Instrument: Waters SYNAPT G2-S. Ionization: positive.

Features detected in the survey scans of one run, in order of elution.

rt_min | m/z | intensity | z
11.09 | 723.6542 | 3.2e3 | -
11.15 | 788.5055 | 3.5e3 | -
11.15 | 752.8738 | 3.3e3 | -
11.15 | 782.5017 | 3.2e3 | -
11.15 | 735.2614 | 3.0e3 | -
11.21 | 686.4398 | 3.7e3 | -
11.29 | 721.2823 | 3.1e3 | -
11.29 | 759.4891 | 3.1e3 | -
11.35 | 714.4513 | 3.3e3 | -
11.44 | 793.5097 | 3.5e3 | -
11.49 | 727.4603 | 3.3e3 | -
11.64 | 685.4343 | 5.3e3 | -
11.69 | 829.5280 | 6.2e3 | 1
11.69 | 779.4877 | 3.2e3 | -
11.78 | 740.4684 | 3.5e3 | -
12.05 | 748.4808 | 3.2e3 | -
13.21 | 124.0874 | 1.4e4 | -
13.27 | 103.9561 | 2.0e4 | -
13.27 | 144.9825 | 1.2e4 | -
13.27 | 105.9543 | 8.8e3 | -
13.27 | 146.9807 | 5.4e3 | -
13.27 | 229.1413 | 3.9e3 | -
13.35 | 359.2397 | 4.8e3 | -
13.35 | 158.9642 | 4.3e3 | -
13.41 | 806.5668 | 1.3e4 | -
13.41 | 829.5499 | 1.1e4 | -
13.41 | 744.4611 | 5.8e3 | -
13.41 | 726.4600 | 5.1e3 | -
13.41 | 728.3584 | 3.3e3 | -
13.41 | 785.9916 | 3.0e3 | -
13.55 | 122.9645 | 1.2e4 | -
13.55 | 246.8628 | 3.4e3 | -
13.61 | 113.9642 | 5.9e4 | -
13.61 | 141.9590 | 1.2e4 | -
13.61 | 108.9620 | 4.3e3 | -
13.69 | 241.8839 | 1.0e4 | -
13.69 | 213.8888 | 6.3e3 | -
13.69 | 184.8855 | 4.0e3 | -
13.75 | 131.9303 | 3.7e3 | -
13.97 | 137.9880 | 2.5e4 | 1
